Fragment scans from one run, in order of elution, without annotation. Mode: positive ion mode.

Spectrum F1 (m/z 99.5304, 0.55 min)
# MINOR, below 10%
79.008 81.051 84.946 87.031 97.008
# INTERMEDIATE, 10-50%
88.023 90.946 97.028
# DOMINANT, above 50% of base peak
87.004 96.010

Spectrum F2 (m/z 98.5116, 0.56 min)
# MINOR, below 10%
79.019 86.015
# INTERMEDIATE, 10-50%
97.010
# DOMINANT, above 50% of base peak
87.003 88.022 96.009

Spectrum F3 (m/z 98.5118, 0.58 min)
# MINOR, below 10%
74.939 79.017 85.019 86.005 90.947 93.001
# INTERMEDIATE, 10-50%
77.999 88.024
# DOMINANT, above 50% of base peak
87.004 96.008

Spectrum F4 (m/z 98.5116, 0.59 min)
# MINOR, below 10%
79.017 81.069 87.900 87.997 95.011 95.983 97.003
# INTERMEDIATE, 10-50%
88.023
# DOMINANT, above 50% of base peak
87.005 96.009

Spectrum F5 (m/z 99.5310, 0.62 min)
# MINOR, below 10%
76.933 78.001 79.017 81.954 82.063
# INTERMEDIATE, 10-50%
87.003 96.010
# DOMINANT, above 50% of base peak
88.023 97.027

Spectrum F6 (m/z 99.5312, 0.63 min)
# MINOR, below 10%
79.017 81.069 82.070 90.944
# INTERMEDIATE, 10-50%
87.002
# DOMINANT, above 50% of base peak
88.023 96.010 97.029

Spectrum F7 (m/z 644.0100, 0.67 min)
# MINOR, below 10%
282.115 300.858 396.349 525.004 525.716 597.244
# INTERMEDIATE, 10-50%
416.812 425.474 583.900
# DOMINANT, above 50% of base peak
644.012

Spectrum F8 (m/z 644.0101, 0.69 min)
# MINOR, below 10%
284.798 360.022 380.757 505.927
# INTERMEDIATE, 10-50%
276.992 280.934 340.799 347.995 564.737
# DOMINANT, above 50% of base peak
644.011

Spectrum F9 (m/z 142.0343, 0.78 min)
# INTERMEDIATE, 10-50%
114.053
# DOMINANT, above 50% of base peak
82.027 84.043 84.956 105.022 110.013 113.963 119.020 125.021 128.022

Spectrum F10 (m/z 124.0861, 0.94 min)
# MINOR, below 10%
106.071
# INTERMEDIATE, 10-50%
79.055 84.958 95.048 97.030 111.023 112.038 119.018 121.024
# DOMINANT, above 50% of base peak
124.086

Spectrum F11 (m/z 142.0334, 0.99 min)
# INTERMEDIATE, 10-50%
117.938
# DOMINANT, above 50% of base peak
82.028 86.101 113.959 116.963 119.019 120.019 127.043 128.026 132.946

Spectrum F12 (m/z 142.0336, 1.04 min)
# INTERMEDIATE, 10-50%
83.023 97.990 102.970 110.011 113.965 119.016 125.020 127.040 133.017
# DOMINANT, above 50% of base peak
84.961

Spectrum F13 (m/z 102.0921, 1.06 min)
# MINOR, below 10%
84.961 86.967 89.021 99.025
# INTERMEDIATE, 10-50%
79.017 102.090
# DOMINANT, above 50% of base peak
88.022 97.029

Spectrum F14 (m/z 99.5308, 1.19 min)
# INTERMEDIATE, 10-50%
87.004 87.058 90.949 96.999
# DOMINANT, above 50% of base peak
88.022 96.009 97.028

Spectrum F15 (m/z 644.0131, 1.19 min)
# MINOR, below 10%
302.882 334.043 354.861 446.879 622.068
# INTERMEDIATE, 10-50%
322.997 365.877 435.924 461.888
# DOMINANT, above 50% of base peak
644.005

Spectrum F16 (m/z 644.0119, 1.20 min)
# MINOR, below 10%
173.000 231.987 290.879 365.870 413.016 450.810 464.483 484.860
# INTERMEDIATE, 10-50%
185.042
# DOMINANT, above 50% of base peak
644.009

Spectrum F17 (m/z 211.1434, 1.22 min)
# MINOR, below 10%
87.099 114.084 142.087 180.086 193.130
# INTERMEDIATE, 10-50%
84.962 86.095 138.125 185.113
# DOMINANT, above 50% of base peak
211.147

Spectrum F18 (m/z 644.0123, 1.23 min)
# MINOR, below 10%
149.021 200.891 272.203 293.885 301.896 319.860 461.400 486.004
# INTERMEDIATE, 10-50%
422.707
# DOMINANT, above 50% of base peak
644.012

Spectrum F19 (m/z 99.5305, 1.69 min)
# MINOR, below 10%
89.110
# INTERMEDIATE, 10-50%
78.888 79.018 80.019 90.950 91.024 96.010
# DOMINANT, above 50% of base peak
87.002 88.023 97.026

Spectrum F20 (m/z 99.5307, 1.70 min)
# INTERMEDIATE, 10-50%
74.974 79.018 90.947
# DOMINANT, above 50% of base peak
87.004 88.023 96.011 97.024

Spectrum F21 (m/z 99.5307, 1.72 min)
# MINOR, below 10%
79.020 87.002 89.002
# INTERMEDIATE, 10-50%
87.984 96.008
# DOMINANT, above 50% of base peak
88.023 97.028

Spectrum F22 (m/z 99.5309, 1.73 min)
# INTERMEDIATE, 10-50%
79.016 87.003 90.946 96.010
# DOMINANT, above 50% of base peak
88.022 97.029

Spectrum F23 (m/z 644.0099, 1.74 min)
# MINOR, below 10%
258.880 441.846 510.065
# INTERMEDIATE, 10-50%
256.966 268.873 386.395 458.924 468.655 559.915
# DOMINANT, above 50% of base peak
644.009

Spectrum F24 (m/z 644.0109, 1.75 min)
# MINOR, below 10%
222.029 365.673 452.988 481.094 505.036 521.935 537.828 542.887
# INTERMEDIATE, 10-50%
463.047
# DOMINANT, above 50% of base peak
644.006

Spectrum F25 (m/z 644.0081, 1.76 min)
# MINOR, below 10%
149.020 197.131 264.887 355.893 357.912 461.926 469.447 486.439 503.066
# DOMINANT, above 50% of base peak
644.015

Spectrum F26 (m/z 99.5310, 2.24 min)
# MINOR, below 10%
88.962
# INTERMEDIATE, 10-50%
79.019 87.002 96.011 97.014 97.029
# DOMINANT, above 50% of base peak
88.023

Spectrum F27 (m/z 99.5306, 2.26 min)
# MINOR, below 10%
76.931 96.997 97.131 97.915
# INTERMEDIATE, 10-50%
79.016 87.003 87.067 88.030
# DOMINANT, above 50% of base peak
96.010 97.027

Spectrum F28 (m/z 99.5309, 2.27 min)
# MINOR, below 10%
95.023
# INTERMEDIATE, 10-50%
87.003 88.062 98.016
# DOMINANT, above 50% of base peak
79.015 88.023 96.010 97.028

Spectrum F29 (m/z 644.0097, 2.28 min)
# INTERMEDIATE, 10-50%
159.003 258.944 261.912 322.885 406.917 411.105 615.520 640.316 640.512
# DOMINANT, above 50% of base peak
644.011

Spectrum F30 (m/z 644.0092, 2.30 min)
# MINOR, below 10%
95.048 428.998 483.343 494.380 627.529
# INTERMEDIATE, 10-50%
307.976 471.038 477.982 510.041
# DOMINANT, above 50% of base peak
644.009

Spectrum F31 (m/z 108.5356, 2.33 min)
# INTERMEDIATE, 10-50%
81.031 82.067 86.006 87.104 98.005 105.013 106.035 107.019
# DOMINANT, above 50% of base peak
87.004 96.010

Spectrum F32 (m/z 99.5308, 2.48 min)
# INTERMEDIATE, 10-50%
79.017 87.004 88.022 93.032
# DOMINANT, above 50% of base peak
96.011 97.028

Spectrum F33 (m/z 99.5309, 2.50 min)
# MINOR, below 10%
97.993
# INTERMEDIATE, 10-50%
79.105 86.988 87.003 88.021 88.045 89.024 91.024
# DOMINANT, above 50% of base peak
96.008 97.029

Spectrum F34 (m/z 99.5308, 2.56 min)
# MINOR, below 10%
88.002
# INTERMEDIATE, 10-50%
79.022 88.023 95.990
# DOMINANT, above 50% of base peak
87.003 96.010 97.028

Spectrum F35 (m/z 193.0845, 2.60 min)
# INTERMEDIATE, 10-50%
114.057
# DOMINANT, above 50% of base peak
119.040 133.026 135.045 140.985 169.952 170.961 182.853 189.041 191.030

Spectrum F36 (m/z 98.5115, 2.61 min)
# MINOR, below 10%
78.001
# INTERMEDIATE, 10-50%
88.009 88.023 96.125 96.990 97.008
# DOMINANT, above 50% of base peak
87.004 96.009

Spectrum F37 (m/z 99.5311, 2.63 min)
# INTERMEDIATE, 10-50%
84.066 88.005 90.947 96.070 96.099 97.030
# DOMINANT, above 50% of base peak
87.003 88.024 96.008

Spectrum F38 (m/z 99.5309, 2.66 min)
# INTERMEDIATE, 10-50%
79.016 87.003 90.947 96.069
# DOMINANT, above 50% of base peak
88.021 96.007 97.027

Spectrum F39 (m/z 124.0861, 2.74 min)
# MINOR, below 10%
79.016 84.044 95.040 106.048 107.082 112.037 114.026 115.041
# INTERMEDIATE, 10-50%
79.055
# DOMINANT, above 50% of base peak
124.085

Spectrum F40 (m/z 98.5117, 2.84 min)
# MINOR, below 10%
78.000 86.004 95.862
# INTERMEDIATE, 10-50%
79.018 87.003 88.022 97.010
# DOMINANT, above 50% of base peak
96.011

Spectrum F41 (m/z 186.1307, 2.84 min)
# MINOR, below 10%
127.040 127.074 139.110 145.102
# INTERMEDIATE, 10-50%
79.020 87.104 93.036 181.125 182.130
# DOMINANT, above 50% of base peak
163.116

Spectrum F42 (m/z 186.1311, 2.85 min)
# INTERMEDIATE, 10-50%
75.027 79.019 121.096 145.104 149.096 164.116 165.118 182.125
# DOMINANT, above 50% of base peak
163.116 181.122

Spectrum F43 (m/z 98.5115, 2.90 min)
# MINOR, below 10%
79.018 81.069 86.004 86.966 87.097 95.032 97.006
# INTERMEDIATE, 10-50%
87.004 88.022
# DOMINANT, above 50% of base peak
96.009

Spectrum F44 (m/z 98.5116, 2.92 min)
# MINOR, below 10%
95.011 95.027
# INTERMEDIATE, 10-50%
86.006 90.947
# DOMINANT, above 50% of base peak
87.004 88.024 96.009

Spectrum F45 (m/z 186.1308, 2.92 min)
# INTERMEDIATE, 10-50%
84.961 121.066 127.090 136.040 162.007 163.058 163.943 164.118
# DOMINANT, above 50% of base peak
163.116 181.125

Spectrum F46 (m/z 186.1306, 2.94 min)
# INTERMEDIATE, 10-50%
75.025 77.005 93.035 97.031 127.096 145.105 164.117 182.127
# DOMINANT, above 50% of base peak
163.117 181.124

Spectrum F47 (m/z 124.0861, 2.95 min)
# MINOR, below 10%
79.015 84.044 88.024 101.030 106.071 109.026 112.035 119.011
# INTERMEDIATE, 10-50%
83.059
# DOMINANT, above 50% of base peak
124.086

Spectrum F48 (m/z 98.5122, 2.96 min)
# MINOR, below 10%
92.945
# INTERMEDIATE, 10-50%
86.007 88.021
# DOMINANT, above 50% of base peak
87.005 96.008

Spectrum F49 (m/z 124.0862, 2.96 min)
# MINOR, below 10%
79.055 79.089 86.093 95.079 99.101 102.970 113.019 118.010
# INTERMEDIATE, 10-50%
109.029
# DOMINANT, above 50% of base peak
124.086

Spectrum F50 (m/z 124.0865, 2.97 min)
# MINOR, below 10%
79.019 96.052 97.032 99.024 100.032 107.946 109.037 113.965 122.037
# DOMINANT, above 50% of base peak
124.086

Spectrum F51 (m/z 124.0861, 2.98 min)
# MINOR, below 10%
78.035 81.071 83.062 89.933 101.030 108.043 109.032
# INTERMEDIATE, 10-50%
95.045 99.948
# DOMINANT, above 50% of base peak
124.086

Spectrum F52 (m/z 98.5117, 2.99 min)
# MINOR, below 10%
79.018 80.974 88.042 90.945 94.010 95.010 95.133
# INTERMEDIATE, 10-50%
87.004 88.019
# DOMINANT, above 50% of base peak
96.009

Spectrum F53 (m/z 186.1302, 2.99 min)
# MINOR, below 10%
143.996 145.102
# INTERMEDIATE, 10-50%
79.019 93.037 107.052 127.093 164.117 186.132
# DOMINANT, above 50% of base peak
163.115 181.124

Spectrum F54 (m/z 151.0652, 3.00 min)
# INTERMEDIATE, 10-50%
81.069 108.026 123.093 137.051
# DOMINANT, above 50% of base peak
95.006 110.011 128.018 134.013 140.059 149.067

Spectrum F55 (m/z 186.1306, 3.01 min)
# MINOR, below 10%
77.008 116.969 182.138
# INTERMEDIATE, 10-50%
75.024 84.958 145.106 184.018 186.128
# DOMINANT, above 50% of base peak
163.115 181.125

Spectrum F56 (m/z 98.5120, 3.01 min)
# MINOR, below 10%
86.931 87.990 93.038 95.030 97.009
# INTERMEDIATE, 10-50%
79.018 88.022
# DOMINANT, above 50% of base peak
87.003 96.010

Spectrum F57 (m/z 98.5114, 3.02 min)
# MINOR, below 10%
79.023 86.886 93.040 95.013 96.055
# INTERMEDIATE, 10-50%
87.003 88.022
# DOMINANT, above 50% of base peak
96.010

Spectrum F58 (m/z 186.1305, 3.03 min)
# MINOR, below 10%
75.026 164.061 165.117
# INTERMEDIATE, 10-50%
79.019 127.094 145.106 164.113 181.125 182.125
# DOMINANT, above 50% of base peak
163.113

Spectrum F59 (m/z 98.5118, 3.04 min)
# MINOR, below 10%
77.005 89.936
# INTERMEDIATE, 10-50%
79.017 87.003 88.024
# DOMINANT, above 50% of base peak
96.008

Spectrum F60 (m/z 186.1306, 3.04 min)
# INTERMEDIATE, 10-50%
79.022 84.960 93.040 107.052 127.094 145.104 164.116 186.134
# DOMINANT, above 50% of base peak
163.115 181.124

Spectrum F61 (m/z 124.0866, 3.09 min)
# MINOR, below 10%
80.049 80.973 81.929 87.046 88.022 90.019 96.039 99.937 122.044
# DOMINANT, above 50% of base peak
124.087

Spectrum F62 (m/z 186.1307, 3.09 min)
# MINOR, below 10%
182.128
# INTERMEDIATE, 10-50%
75.026 79.019 107.051 127.094 135.087 145.102 146.103 181.126
# DOMINANT, above 50% of base peak
163.116

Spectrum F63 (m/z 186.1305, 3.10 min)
# MINOR, below 10%
75.027 117.072 143.069 158.089
# INTERMEDIATE, 10-50%
79.021 93.037 127.093 145.105
# DOMINANT, above 50% of base peak
163.116 181.124

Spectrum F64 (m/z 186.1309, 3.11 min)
# INTERMEDIATE, 10-50%
75.026 79.021 107.051 127.094 145.101 162.010 167.142 183.112
# DOMINANT, above 50% of base peak
163.115 181.124

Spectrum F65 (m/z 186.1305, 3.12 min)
# INTERMEDIATE, 10-50%
75.025 79.019 84.960 93.036 127.096 145.104 164.118 186.130
# DOMINANT, above 50% of base peak
163.115 181.126

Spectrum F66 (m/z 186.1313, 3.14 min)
# MINOR, below 10%
75.026 93.038 162.009 167.140 186.135
# INTERMEDIATE, 10-50%
79.017 123.111 145.103 181.125
# DOMINANT, above 50% of base peak
163.114

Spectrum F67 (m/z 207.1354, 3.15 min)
# MINOR, below 10%
84.043 143.998 161.060 162.036 185.034 185.079 195.024
# INTERMEDIATE, 10-50%
84.957 165.112
# DOMINANT, above 50% of base peak
207.136

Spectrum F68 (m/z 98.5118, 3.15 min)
# MINOR, below 10%
96.066
# INTERMEDIATE, 10-50%
87.004 90.950
# DOMINANT, above 50% of base peak
96.009

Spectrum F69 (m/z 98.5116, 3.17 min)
# MINOR, below 10%
77.999 88.023 95.011
# INTERMEDIATE, 10-50%
87.003
# DOMINANT, above 50% of base peak
96.009

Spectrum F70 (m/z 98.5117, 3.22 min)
# MINOR, below 10%
88.022 90.947 95.011
# INTERMEDIATE, 10-50%
79.017 86.006
# DOMINANT, above 50% of base peak
87.002 96.010

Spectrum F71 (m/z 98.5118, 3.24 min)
# MINOR, below 10%
78.000 80.049 86.010 90.948 95.012
# INTERMEDIATE, 10-50%
79.014
# DOMINANT, above 50% of base peak
87.003 88.022 96.009

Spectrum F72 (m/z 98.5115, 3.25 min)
# INTERMEDIATE, 10-50%
78.002 79.016 81.033 87.103 88.008 95.010 97.006
# DOMINANT, above 50% of base peak
87.005 88.023 96.007

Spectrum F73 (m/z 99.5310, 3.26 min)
# MINOR, below 10%
81.894 92.942 97.118
# INTERMEDIATE, 10-50%
79.017 86.019 88.024 90.945
# DOMINANT, above 50% of base peak
87.005 96.010 97.028

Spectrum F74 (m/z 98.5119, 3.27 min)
# MINOR, below 10%
79.014 83.047 90.949 92.947 93.008
# INTERMEDIATE, 10-50%
88.023
# DOMINANT, above 50% of base peak
87.003 96.008

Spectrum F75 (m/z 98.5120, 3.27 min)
# MINOR, below 10%
86.006 90.944
# INTERMEDIATE, 10-50%
79.017 88.005 88.021
# DOMINANT, above 50% of base peak
87.003 96.009

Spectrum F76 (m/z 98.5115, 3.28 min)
# MINOR, below 10%
81.938 95.014 96.085
# INTERMEDIATE, 10-50%
79.016 88.025 95.983 97.010
# DOMINANT, above 50% of base peak
87.004 96.007

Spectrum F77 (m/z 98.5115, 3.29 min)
# MINOR, below 10%
90.006 90.948 97.010
# INTERMEDIATE, 10-50%
77.995 88.003
# DOMINANT, above 50% of base peak
87.004 96.008

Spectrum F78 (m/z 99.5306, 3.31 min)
# MINOR, below 10%
81.000 89.022 98.013 98.029
# INTERMEDIATE, 10-50%
79.018 97.008
# DOMINANT, above 50% of base peak
87.005 88.024 96.010 97.028

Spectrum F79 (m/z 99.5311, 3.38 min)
# MINOR, below 10%
78.999 79.013 89.941 96.112
# INTERMEDIATE, 10-50%
77.991 88.024 90.949
# DOMINANT, above 50% of base peak
87.003 96.008 97.028

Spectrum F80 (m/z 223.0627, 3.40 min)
# INTERMEDIATE, 10-50%
102.970 113.073 159.963 176.104 191.000 195.006 199.991 207.038 209.010
# DOMINANT, above 50% of base peak
223.066

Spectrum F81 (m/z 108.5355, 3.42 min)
# MINOR, below 10%
86.007 87.996 88.021 89.010 95.008
# INTERMEDIATE, 10-50%
97.027 105.015 106.012
# DOMINANT, above 50% of base peak
87.004 96.009

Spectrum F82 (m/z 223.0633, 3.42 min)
# INTERMEDIATE, 10-50%
121.045 128.024 138.923 167.041 180.004 186.040 190.999
# DOMINANT, above 50% of base peak
207.028 209.010 223.061

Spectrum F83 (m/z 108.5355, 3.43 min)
# INTERMEDIATE, 10-50%
77.998 86.006 97.030 100.087 101.012 104.037 105.014 107.017
# DOMINANT, above 50% of base peak
87.003 96.010

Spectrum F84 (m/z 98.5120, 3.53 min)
# MINOR, below 10%
88.012 90.948
# DOMINANT, above 50% of base peak
87.002 96.008

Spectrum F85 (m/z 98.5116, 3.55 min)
# INTERMEDIATE, 10-50%
86.006 90.947 95.035
# DOMINANT, above 50% of base peak
87.003 96.009

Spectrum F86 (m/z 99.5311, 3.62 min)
# MINOR, below 10%
82.063 83.046 86.017 88.067 91.029
# INTERMEDIATE, 10-50%
87.004 88.023 96.011 97.009
# DOMINANT, above 50% of base peak
97.028

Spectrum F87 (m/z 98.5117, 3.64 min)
# INTERMEDIATE, 10-50%
79.017 87.004 88.024 92.953
# DOMINANT, above 50% of base peak
96.008

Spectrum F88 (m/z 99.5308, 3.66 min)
# INTERMEDIATE, 10-50%
77.998 79.014 86.013 88.106 90.947 98.003
# DOMINANT, above 50% of base peak
87.003 88.023 96.009 97.028

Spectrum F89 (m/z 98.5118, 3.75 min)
# INTERMEDIATE, 10-50%
88.022 95.011
# DOMINANT, above 50% of base peak
87.003 96.009

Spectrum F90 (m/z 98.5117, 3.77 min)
# MINOR, below 10%
79.017 84.003 87.947 96.108
# INTERMEDIATE, 10-50%
88.022 95.012
# DOMINANT, above 50% of base peak
87.003 96.009

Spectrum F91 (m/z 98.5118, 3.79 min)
# MINOR, below 10%
77.999 86.984 90.949
# INTERMEDIATE, 10-50%
88.022
# DOMINANT, above 50% of base peak
87.005 96.010

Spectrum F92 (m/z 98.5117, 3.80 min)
# MINOR, below 10%
86.002
# INTERMEDIATE, 10-50%
88.022 95.011 97.011
# DOMINANT, above 50% of base peak
87.005 96.009

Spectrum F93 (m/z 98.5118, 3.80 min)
# MINOR, below 10%
77.999 80.967
# INTERMEDIATE, 10-50%
79.017 97.010
# DOMINANT, above 50% of base peak
87.004 88.024 96.009

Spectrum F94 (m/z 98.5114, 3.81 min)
# MINOR, below 10%
82.064
# INTERMEDIATE, 10-50%
88.043
# DOMINANT, above 50% of base peak
87.002 88.023 96.009

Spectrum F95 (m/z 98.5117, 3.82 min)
# MINOR, below 10%
74.972 86.006 88.952 90.949 95.009
# INTERMEDIATE, 10-50%
87.004 88.023
# DOMINANT, above 50% of base peak
96.009

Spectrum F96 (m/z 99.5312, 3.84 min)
# MINOR, below 10%
97.003
# INTERMEDIATE, 10-50%
79.017 96.006 98.009
# DOMINANT, above 50% of base peak
87.003 88.023 97.028

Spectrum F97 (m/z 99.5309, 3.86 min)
# MINOR, below 10%
83.047 91.916
# INTERMEDIATE, 10-50%
87.004 88.002 90.945 97.010 98.006
# DOMINANT, above 50% of base peak
88.023 96.008 97.029

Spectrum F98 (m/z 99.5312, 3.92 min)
# MINOR, below 10%
78.001 89.039 90.945
# INTERMEDIATE, 10-50%
74.974 79.029 97.011
# DOMINANT, above 50% of base peak
87.004 88.023 96.010 97.028

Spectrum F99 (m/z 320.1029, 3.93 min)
# MINOR, below 10%
143.071
# INTERMEDIATE, 10-50%
159.002 169.030 176.144 178.984 188.938 253.117 254.117 320.100
# DOMINANT, above 50% of base peak
252.114

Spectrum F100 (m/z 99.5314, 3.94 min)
# MINOR, below 10%
79.016 90.945 96.992
# INTERMEDIATE, 10-50%
87.003
# DOMINANT, above 50% of base peak
88.024 96.008 97.028

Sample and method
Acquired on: maXis 4G
Study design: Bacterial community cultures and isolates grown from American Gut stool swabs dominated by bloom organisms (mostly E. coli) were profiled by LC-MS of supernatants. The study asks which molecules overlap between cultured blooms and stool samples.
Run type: blank
Data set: AMG Bloom Attack
Accession: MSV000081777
